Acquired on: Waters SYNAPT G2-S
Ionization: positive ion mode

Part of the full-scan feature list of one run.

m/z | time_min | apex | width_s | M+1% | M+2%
320.256 | 8.25 | 2.1e3 | 16 | - | -
286.312 | 8.25 | 1.9e3 | 31 | - | -
249.183 | 8.25 | 1.7e3 | 31 | - | -
241.177 | 8.25 | 1.6e3 | 23 | - | -
436.345 | 8.25 | 9.8e2 | 28 | - | -
273.110 | 8.25 | 5.1e2 | 13 | - | -
128.956 | 8.25 | 2.0e2 | 28 | - | -
299.220 | 8.30 | 2.0e3 | 16 | - | -
329.209 | 8.30 | 1.3e3 | 16 | - | -
237.148 | 8.30 | 1.1e3 | 28 | - | -
200.202 | 8.30 | 9.1e2 | 28 | - | -
321.204 | 8.30 | 6.2e2 | 24 | - | -
317.120 | 8.30 | 4.7e2 | 52 | - | -
349.180 | 8.30 | 2.4e2 | 40 | - | -
235.134 | 8.30 | 1.4e2 | 28 | - | -
221.116 | 8.38 | 4.3e2 | 44 | - | -
383.184 | 8.38 | 3.7e2 | 21 | - | -
365.228 | 8.38 | 3.4e2 | 36 | - | -
143.982 | 8.38 | 3.1e2 | 28 | - | -
163.098 | 8.38 | 1.8e2 | 44 | - | -
318.240 | 8.44 | 2.0e3 | 16 | - | -
293.208 | 8.44 | 1.4e3 | 16 | - | -
383.308 | 8.44 | 3.1e2 | 40 | - | -
101.965 | 8.44 | 2.3e2 | 59 | - | -
107.061 | 8.44 | 2.2e2 | 31 | - | -
152.023 | 8.44 | 1.6e2 | 25 | - | -
263.198 | 8.52 | 1.4e3 | 20 | - | -
165.991 | 8.52 | 4.7e2 | 116 | - | -
226.159 | 8.52 | 3.0e2 | 25 | - | -
163.076 | 8.58 | 8.5e2 | 25 | - | -
105.034 | 8.58 | 8.4e2 | 20 | - | -
279.231 | 8.58 | 3.3e2 | 33 | - | -
277.214 | 8.71 | 2.1e3 | 20 | - | -
595.345 | 8.71 | 2.0e3 | 20 | - | -
361.234 | 8.71 | 7.6e2 | 32 | - | -
219.175 | 8.71 | 7.4e2 | 36 | - | -
281.172 | 8.71 | 7.4e2 | 25 | - | -
156.042 | 8.71 | 5.2e2 | 92 | - | -
289.157 | 8.71 | 5.1e2 | 33 | - | -
319.225 | 8.77 | 5.2e2 | 64 | - | -
